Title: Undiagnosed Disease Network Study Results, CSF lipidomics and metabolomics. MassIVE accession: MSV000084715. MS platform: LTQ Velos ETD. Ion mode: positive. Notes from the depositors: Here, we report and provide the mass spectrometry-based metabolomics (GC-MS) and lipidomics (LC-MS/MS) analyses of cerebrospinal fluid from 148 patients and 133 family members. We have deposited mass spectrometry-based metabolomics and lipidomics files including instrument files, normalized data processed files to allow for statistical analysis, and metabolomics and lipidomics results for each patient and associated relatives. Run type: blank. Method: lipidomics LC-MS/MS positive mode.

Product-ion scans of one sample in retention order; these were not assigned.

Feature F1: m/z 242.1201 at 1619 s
182.0006=100
183.1538=45
224.0980=45
200.1693=43
242.1208=16
196.1122=14
225.2202=11
165.1096=10
170.0754=8
207.0914=7
106.0822=6
130.1676=6
152.1874=5
197.1915=4
198.1034=3
167.9570=3
71.1037=3
58.9642=2

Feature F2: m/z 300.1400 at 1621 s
282.2799=100
283.2870=73
245.0891=38
195.1367=36
258.2259=24
272.1737=18
211.0641=13
95.0919=9
164.1130=8
187.2038=7

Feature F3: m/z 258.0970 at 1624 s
240.2090=100
241.1811=85
258.0934=40
199.1828=39
90.1135=36
198.1503=31
123.1320=23
201.0611=19
226.1967=17
230.2219=17
227.1651=15
186.1380=15
187.2068=15
190.1422=14
228.1938=14
197.2051=13
133.0380=11
156.1195=10

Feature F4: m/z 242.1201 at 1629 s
182.0246=100
224.1042=28
183.1313=20
196.0747=20
165.0317=13
156.1963=11
225.2751=9
184.1931=7
199.9905=4
206.0452=4
198.0311=4
215.1269=3
141.1790=3
121.1119=3
155.1892=2
102.1377=2
98.1169=2
199.1315=2

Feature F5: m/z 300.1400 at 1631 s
282.2727=100
206.0522=36
256.0217=35
272.2910=28
189.1736=26
254.1941=25
283.2693=23
269.1110=19

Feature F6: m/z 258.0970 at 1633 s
240.0695=100
241.0841=57
198.1471=56
239.1837=31
223.1274=18
216.0284=17
90.0791=17
209.1008=15
211.9631=12
165.1454=11
117.9168=11
129.0084=10
226.0516=9
199.0147=9
187.1722=7
100.9351=7
182.1828=7
224.1976=7

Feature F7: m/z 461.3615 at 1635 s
289.0621=100
303.1298=85
141.1043=85
155.1528=57
307.1617=47
99.0652=47
85.0906=39
321.1043=37
149.0215=16
83.1196=11
443.2814=9
113.1250=7
401.2356=4
167.0836=4
301.8878=4
452.6547=3
444.3267=3
403.0595=3

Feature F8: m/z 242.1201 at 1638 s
182.0743=100
224.1227=37
200.1851=35
183.1197=30
184.2288=18
225.1666=15
169.1969=13
101.1294=13
206.0725=11
170.1419=10
207.1642=10
167.9162=4
109.0955=3
140.1017=3
214.1579=3
153.1153=3
197.0305=2
155.1839=2

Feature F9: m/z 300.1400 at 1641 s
240.0099=100
282.3331=79
283.0353=64
108.9451=59
230.1435=58
254.1814=34
237.1815=32
257.9065=26
115.0676=23
245.0968=19
172.0780=17
140.9360=10
198.1432=9

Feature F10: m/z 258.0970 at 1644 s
240.2683=100
198.1416=92
241.1527=69
172.1909=19
71.9767=18
216.1741=16
213.9917=14
239.2258=12
164.1860=11
242.0255=10
185.1201=9
225.8537=8
205.2610=8
212.2087=8
213.1693=7
198.9264=6
99.0837=6
167.1133=6

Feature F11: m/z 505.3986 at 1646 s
252.9540=100
487.3660=25
496.8484=21
267.0267=17
488.2824=13
497.4903=8
445.2441=7
254.0439=5
268.9939=5
496.1728=5
447.2048=5
383.2106=5
462.7093=4
384.3366=4
326.8368=3
323.0540=3
192.9204=3
285.1110=3

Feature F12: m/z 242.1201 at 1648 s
182.1388=100
224.0661=35
183.1255=28
196.1780=22
225.0947=17
200.1937=15
174.1322=11
206.1397=10
170.2112=6
179.8647=6
184.1854=6
140.1708=5
233.1871=5
160.1826=4
165.1241=4
164.1478=4
214.0865=4
156.0922=4

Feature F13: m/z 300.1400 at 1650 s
283.2656=100
282.3521=38
140.1396=33
226.2118=29
171.1530=23
281.3514=19
245.1055=14
169.9246=12
83.0567=12
153.0924=11
106.0967=10

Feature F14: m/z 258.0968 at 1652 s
241.1411=100
240.1251=92
201.2257=37
198.2040=32
222.2690=21
230.2010=20
213.1126=20
168.0811=19
128.9883=16
212.2049=16
72.0790=16
144.0199=15
218.1827=15
195.1876=15
198.8753=12
151.0220=12
217.0172=9
194.1481=8

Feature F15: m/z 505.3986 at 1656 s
252.9113=100
487.2401=29
496.9992=25
488.3673=14
445.1463=14
268.8643=14
267.0172=8
494.8968=8
254.0143=7
429.3659=7
193.0866=6
447.0398=5
461.3864=4
321.0114=4
477.2739=4
309.1011=4
445.9774=4
281.0880=4

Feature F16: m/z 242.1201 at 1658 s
181.9581=100
224.1864=56
183.0199=40
200.0654=30
225.1082=24
184.2197=16
143.0887=11
156.1895=10
214.0729=6
207.0644=4
152.0147=4
165.1815=4
180.1494=4
185.1574=3
212.2637=3
142.1319=3
206.0417=3
95.0993=3

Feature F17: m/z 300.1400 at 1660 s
282.2993=100
240.0579=44
110.1066=40
283.2394=39
225.9311=33
237.2867=23
246.3025=17
175.1458=14
166.1764=10
91.0806=8
268.2073=7
210.1842=7
227.1460=5
221.2702=5

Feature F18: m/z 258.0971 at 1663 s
240.2808=100
241.2361=59
198.0658=23
216.1143=19
239.2854=19
201.2001=18
229.8394=17
199.1784=11
190.1959=8
242.0827=7
184.2190=7
228.0954=6
171.1960=6
131.1393=6
223.1828=5
200.1796=5
224.1507=5
212.1054=5

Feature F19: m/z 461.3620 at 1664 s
289.0958=100
303.1385=81
141.1407=80
155.1690=61
99.1255=41
307.1762=41
321.1905=34
149.0706=14
113.1077=9
443.4556=8
83.0898=6
167.0230=3
403.2939=2
401.3749=2
289.7227=2

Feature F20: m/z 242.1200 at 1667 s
182.0352=100
223.9284=52
196.2469=47
183.0899=36
200.1201=34
156.1429=17
178.0952=12
143.1730=9
168.0178=9
114.1559=8
206.2596=8
101.1121=7
224.9510=6
122.9153=6
184.1815=5
170.1061=4
206.8710=4
168.9852=4

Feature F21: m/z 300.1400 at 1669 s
282.3061=100
283.1660=64
242.2023=27
88.0892=25
245.0452=15
239.8989=14
206.1035=13
244.2816=13
156.0641=9
179.9565=8
222.1046=5
250.1358=5

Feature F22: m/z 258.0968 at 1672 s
241.1953=100
240.1739=80
198.1457=30
216.0705=13
168.2143=10
223.0222=10
124.0787=8
215.1624=7
212.1721=7
216.9608=6
155.0099=6
239.1915=5
199.1451=5
150.1912=4
178.2069=4
230.2125=4
141.1483=4
86.1030=4

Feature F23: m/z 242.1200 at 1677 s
182.1765=100
183.2030=60
200.1936=46
224.1523=31
225.0793=22
196.0415=18
143.0584=15
214.1985=13
197.1158=10
128.1199=10
200.8381=9
140.1628=9
125.1397=8
106.1015=7
171.9735=7
211.2397=6
123.9087=5
184.1711=3

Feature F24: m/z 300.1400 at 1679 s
282.2491=100
283.2685=48
207.0663=13
102.1070=7
223.1003=6
238.1762=4
240.1825=4
258.1096=4
131.9606=3
245.1097=2

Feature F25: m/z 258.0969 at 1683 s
240.1877=100
241.1481=56
198.1363=31
216.1192=25
190.0958=18
230.1229=17
202.2079=16
212.0860=13
111.1179=11
215.0054=9
144.1849=9
219.1186=9
150.1685=7
165.1445=7
59.9424=7
214.1856=7
170.1861=6
131.9613=5

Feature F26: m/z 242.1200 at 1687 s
182.0149=100
224.0948=63
200.0254=51
183.1294=40
196.0322=11
184.2026=9
214.0776=9
206.1138=8
141.0279=8
165.1115=8
197.1442=6
154.1645=6
181.0765=6
207.0853=4
129.1256=4
215.1863=4
126.0831=3
185.0056=3

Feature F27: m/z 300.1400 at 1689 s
282.1912=100
283.2575=94
240.0471=70
264.2931=36
168.9820=15
168.0122=15
256.2908=15
199.1148=12
148.9760=11
83.0691=7
180.1512=7
243.2617=4

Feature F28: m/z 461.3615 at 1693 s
289.0482=100
303.0732=81
141.1118=79
155.1284=54
99.0781=43
85.0889=38
307.1421=38
321.1520=32
149.0719=10
443.2694=9
83.1093=6
401.1382=3
97.1275=3
452.7165=2
403.3465=2
167.0692=2
444.3022=2

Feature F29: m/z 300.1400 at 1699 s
283.1807=100
282.1729=94
240.2177=63
144.1004=35
199.0148=30
264.1777=23
228.1685=21
165.2084=17
208.2551=13
239.2616=13
281.2763=11
265.1619=11
167.1731=5
212.0506=5
141.1383=4

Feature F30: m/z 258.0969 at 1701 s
240.1628=100
241.1241=95
197.9736=43
90.1219=24
149.1573=16
216.0384=13
238.9638=12
173.2075=11
230.0578=11
142.0299=10
186.1080=9
230.7974=8
58.9997=7
58.0328=7
152.0981=7
194.0804=7
104.9683=7
199.9478=7

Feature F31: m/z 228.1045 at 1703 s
211.0704=100
170.0501=98
210.1550=96
187.0377=88
168.0394=55
193.1245=52
182.0917=35
169.1359=26
186.2085=25
142.1888=21
187.9195=17
175.2229=12
185.1777=10
191.2367=9
200.9228=8
124.1502=8
198.2123=7
171.1261=6

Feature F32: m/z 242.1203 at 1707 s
182.0656=100
224.1594=81
183.1133=47
200.2032=42
196.2314=38
165.1386=22
130.1192=18
225.2679=15
156.1046=10
171.0494=8
143.1878=7
214.2387=5
177.9714=5
164.1094=4
114.0803=4
207.0918=4
212.2041=4
198.2185=4

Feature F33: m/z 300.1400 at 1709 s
240.0921=100
245.0158=39
206.1046=35
283.1809=32
281.8759=30
168.0622=30
156.2059=27
266.2148=24
137.0651=23
225.2327=21
255.1040=18
160.1174=16
199.1626=16
258.1266=13
238.1958=12
189.2105=11
212.2356=11
261.7117=9

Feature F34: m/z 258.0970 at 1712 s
240.2983=100
241.1760=68
198.2283=47
183.1705=34
197.1703=30
216.1241=29
137.0926=26
212.2526=26
199.1303=25
230.1710=22
217.0476=18
59.9934=17
227.0023=11
182.0479=11
150.0131=9
222.9236=8
62.0808=7
157.1972=6

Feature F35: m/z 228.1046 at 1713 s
211.1425=100
193.2021=71
210.0838=53
170.0177=52
187.0388=46
168.1601=30
142.0035=23
167.1647=14
171.1669=11
166.1013=11
144.1139=9
200.1563=6
191.2431=5
129.1276=5
181.1166=5
115.0067=5
148.8684=4
124.0952=4

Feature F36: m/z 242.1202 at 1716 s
181.9800=100
183.0682=29
224.0885=26
200.0258=25
196.2412=15
225.2426=12
214.2208=10
133.1350=7
170.0807=5
156.0985=5
106.0337=5
154.0948=4
207.0943=4
211.9428=4
81.1174=4
197.0144=3
127.0593=3
227.2539=3

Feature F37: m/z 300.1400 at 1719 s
282.1253=100
206.1707=73
240.2127=66
283.1790=54
241.2439=53
244.9658=42
199.0173=25
243.1082=22
241.9421=22
176.0285=21
222.1107=21
244.2805=21
168.0687=19
153.1975=11
281.2797=8
180.1146=7

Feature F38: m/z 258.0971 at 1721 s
240.2260=100
241.1646=46
125.0937=36
198.0069=36
212.2044=24
214.0985=22
230.2117=13
109.1388=12
216.1501=12
165.1123=12
170.1835=12
182.1167=10
129.1580=9
59.0031=8
200.0854=8
239.1764=7
202.1166=7
190.0225=6

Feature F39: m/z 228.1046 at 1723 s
211.1970=100
210.2418=82
187.0145=69
170.1085=68
186.1807=66
168.0525=34
209.2161=17
188.0218=16
204.9743=11
192.2321=11
99.9685=10
113.1546=10
190.1529=6
171.1446=6
95.1169=5
155.1025=4
128.0869=4
183.2150=4

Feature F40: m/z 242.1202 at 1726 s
182.1718=100
183.1310=66
200.1971=34
184.1737=32
224.2717=15
165.1507=9
156.1926=8
143.0910=8
214.0842=7
139.0657=5
178.1227=5
130.1346=4
197.1489=4
155.0765=4
198.2005=3
225.2508=3
123.1481=3
223.0700=2

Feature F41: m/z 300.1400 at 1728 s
282.2484=100
283.2237=82
240.8541=70
242.0781=57
284.8628=27
232.1924=26
168.0371=25
212.8968=25
269.1874=22
106.0813=21
272.0837=17
270.0886=16
200.0372=15
259.0710=13
184.1856=12

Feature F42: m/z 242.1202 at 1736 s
182.0240=100
224.2396=45
200.0791=38
225.1594=30
183.1261=25
196.0057=12
165.0208=7
106.0921=7
88.1085=6
143.1774=6
155.0762=5
199.0943=5
223.1950=4
178.1489=4
150.0158=4
214.0512=3
206.0879=3
191.0860=3

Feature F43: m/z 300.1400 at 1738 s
282.2965=100
283.0710=88
196.1451=18
200.0246=13
240.1212=12
241.1906=12
262.0351=7
198.9794=6
239.0372=4
235.8320=3

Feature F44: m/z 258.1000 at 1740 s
240.2854=100
241.2241=57
198.1382=27
183.2262=20
217.2257=13
230.1408=12
200.2325=11
199.0774=10
128.0989=9
90.1236=9
214.1201=8
215.0528=8
242.1729=6
186.0508=6
85.0055=6
184.0689=5
152.1892=5
239.0592=5

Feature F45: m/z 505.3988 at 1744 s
487.3626=100
496.7472=60
488.1982=43
253.0149=34
497.3778=32
448.1821=28
447.1970=28
445.0737=27
387.1275=22
268.9678=18
486.5028=17
449.0802=15
470.3459=13
461.2892=13
297.1922=12
475.3944=11
489.0123=10
481.0858=10

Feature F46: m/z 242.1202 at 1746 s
182.0449=100
199.9723=39
183.1893=32
224.2061=27
196.1999=15
184.2379=15
143.1538=11
225.0630=8
156.1616=6
165.1566=5
139.9425=5
214.1497=4
157.1860=3
206.2495=3
189.1631=2

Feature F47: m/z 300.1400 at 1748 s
283.2219=100
282.1811=69
258.0598=54
240.0478=40
232.2496=26
210.1247=18
243.1992=9
153.1356=9

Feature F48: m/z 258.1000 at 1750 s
241.1697=100
240.2332=88
198.1949=46
230.1616=32
215.2552=26
182.0227=13
216.1369=13
168.1718=13
226.0608=12
228.0383=11
201.1961=10
128.0751=9
212.0966=9
123.1375=9
111.1365=8
57.0119=7
216.9756=7
112.1239=7

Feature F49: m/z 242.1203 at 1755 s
182.0881=100
200.0232=36
224.1041=29
183.1880=17
165.0736=12
170.1638=8
105.9911=8
206.0796=7
152.1758=6
196.1869=5
169.0633=5
139.9828=5
198.2512=4
185.1032=3
197.2291=3
179.1287=3
57.9596=3

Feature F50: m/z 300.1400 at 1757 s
282.2008=100
283.2540=53
240.3008=43
188.1031=20
231.9819=12
265.1749=12
199.0786=11
102.1100=11
168.1048=9
212.2442=4
226.1751=4

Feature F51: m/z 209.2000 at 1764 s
148.9593=100
191.0265=78
167.0331=45
139.0464=14
166.1970=7
100.1307=5
153.1907=5
189.9807=4

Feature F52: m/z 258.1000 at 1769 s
241.1294=100
240.2400=84
198.1818=64
216.9489=55
90.0787=32
200.9981=29
230.2526=27
95.0424=26
210.9780=20
168.2069=16
228.0117=15
189.9571=15
199.1112=13
146.9824=12
223.1932=11
154.1941=10
195.9376=9
185.2307=9

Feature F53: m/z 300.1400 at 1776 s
282.2589=100
256.1031=58
283.3404=44
245.1136=32
168.0359=29
269.2024=24
265.3214=18
165.1260=13
236.0182=11
259.2310=9
171.0695=6

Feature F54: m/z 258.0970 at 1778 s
240.0294=100
241.1725=52
258.0990=42
198.1291=25
201.1216=20
216.2612=19
183.1930=18
214.1165=16
199.0324=16
228.0571=15
213.2130=14
189.8914=11
242.0393=11
199.9032=11
216.9330=9
160.1912=9
59.0659=9
222.0144=8

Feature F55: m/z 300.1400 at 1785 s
283.2677=100
245.2000=91
282.2125=57
130.1052=37
240.1602=34
244.1380=25
242.0674=18
216.8548=16
177.1745=15
151.1362=11
254.0921=9
257.9928=7

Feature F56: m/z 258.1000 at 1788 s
241.1093=100
240.1913=84
198.1949=32
212.0345=24
183.0771=21
163.1383=11
187.0976=10
170.1278=10
221.9391=10
140.1617=10
90.0823=10
152.1803=9
93.0910=9
197.1237=9
215.9533=8
239.1372=8
58.9263=7
83.0901=7

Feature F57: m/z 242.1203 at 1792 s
182.0768=100
224.1703=63
183.0513=24
184.1687=12
196.2014=12
165.0582=10
214.1863=6
181.1961=4
139.0844=4
108.1068=4
85.0842=3
184.9020=3
171.9949=3
206.0300=3
212.0815=2

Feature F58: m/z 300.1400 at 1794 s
282.2343=100
245.2491=67
254.0226=54
283.2728=53
227.2251=32
112.0919=23
212.0916=23
239.1898=14
189.1581=11
240.1799=11
171.2025=6

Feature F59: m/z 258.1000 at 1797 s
240.1122=100
241.1698=72
230.1696=56
216.0444=52
197.9701=51
202.0934=30
184.2001=23
201.1071=15
83.1105=12
182.1405=12
147.0195=12
200.1919=10
212.0187=10
168.0329=10
161.0892=10
129.1111=8
57.0041=8
88.0940=8

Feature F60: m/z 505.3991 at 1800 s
497.0611=100
487.3406=78
488.2874=52
253.0623=51
469.2462=27
445.2237=26
447.2518=25
401.1862=19
463.1699=16
387.1610=15
497.8593=15
470.1868=15
486.0756=14
437.2041=13
268.9576=13
429.3285=12
448.1899=11
376.8724=11

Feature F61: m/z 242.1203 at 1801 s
182.1251=100
224.1328=33
183.1859=21
156.1647=17
200.1935=16
196.1070=15
225.2270=11
142.8784=9
197.0045=5
165.1801=5
181.1987=5
142.1179=4
154.1713=4
197.9259=3
214.1442=3
155.0854=3
178.2247=3

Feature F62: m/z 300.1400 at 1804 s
283.1752=100
245.2061=74
170.8266=67
240.1844=53
236.1920=37
111.0576=34
227.9638=31
199.1987=30
225.9377=28
106.1053=17
109.0957=13
194.2439=12

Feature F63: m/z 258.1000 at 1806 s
240.1164=100
241.1214=82
200.2019=30
198.2422=29
183.1553=28
167.9128=26
143.1193=23
239.1655=15
216.8156=14
112.0245=13
153.1957=12
230.1836=11
186.0765=11
95.1047=10
216.0561=9
160.1303=9
164.2120=8
229.1606=8

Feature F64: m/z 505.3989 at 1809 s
487.4728=100
496.8309=86
488.4538=49
446.9613=39
497.6567=37
445.2453=33
253.0826=33
386.9915=30
389.3267=26
469.0110=24
471.7681=23
355.9718=22
379.2225=19
393.3437=17
437.1210=16
461.7907=16
448.1447=15
491.4031=13

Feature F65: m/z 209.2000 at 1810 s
148.9893=100
191.0720=78
167.0327=43
139.1210=23
182.2256=21
100.1205=5

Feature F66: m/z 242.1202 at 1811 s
182.1161=100
200.1336=76
183.1488=35
196.2027=23
174.0136=16
225.0832=13
165.1250=12
206.2463=9
86.9911=8
170.1227=8
178.0703=8
168.9964=7
100.1256=6
127.9405=6
59.0568=6
188.1231=6
160.1513=6
227.1730=5

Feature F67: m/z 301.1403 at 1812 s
301.1423=100
240.0479=48
241.1921=12
245.1668=10
283.1732=7
171.1264=6
257.0519=6
265.2446=3
273.0515=2
174.8943=2
188.8838=2

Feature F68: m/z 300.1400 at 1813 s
283.3070=100
245.1127=75
240.2492=33
242.8524=32
219.0969=26
209.8658=21
244.0485=18
85.0580=17
151.1838=17
88.0820=8

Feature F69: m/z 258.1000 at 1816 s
240.0966=100
241.2107=48
183.1811=42
184.1349=32
201.1521=28
215.9991=26
217.2246=13
198.1899=12
116.1036=12
223.1223=11
198.8754=9
155.0124=9
67.0612=9
189.9736=9
214.1330=8
153.1833=8
175.0078=7
215.0632=6

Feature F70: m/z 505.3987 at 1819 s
497.1137=100
487.3237=94
488.3673=66
253.0768=61
387.2483=57
445.3047=51
447.3078=33
461.1859=33
469.3338=33
437.4140=28
470.2700=24
269.0443=24
347.2732=24
474.7993=20
476.2725=19
438.2641=18
496.0609=18
282.3484=18

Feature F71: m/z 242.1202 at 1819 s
182.0221=100
224.1615=32
183.0900=23
200.0533=20
225.0733=17
165.0733=10
196.2143=10
198.1967=8
154.1317=5
207.2045=5
214.0761=5
156.1778=5
169.1739=4
170.1314=3
152.1504=2
143.1317=2
99.1047=2
140.0191=2

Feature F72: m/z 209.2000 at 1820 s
149.0017=100
191.0234=97
167.0458=59
182.2126=35
100.0779=9
153.1490=7
152.2012=3
191.9922=3

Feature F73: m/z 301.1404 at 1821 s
240.2934=100
245.2333=33
226.1257=17
227.1925=15
171.1973=13
256.9789=13
213.0915=11
222.9971=10
164.0471=8
241.0373=6
260.0590=5
232.9822=5

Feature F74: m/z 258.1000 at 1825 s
240.1243=100
241.1415=82
198.9927=53
201.1012=45
198.0528=37
215.1739=24
228.1210=17
212.2129=16
187.1886=16
145.1412=15
215.9503=15
146.1523=14
213.9516=12
223.1183=11
138.1697=11
229.0717=10
197.1047=9
141.0149=7
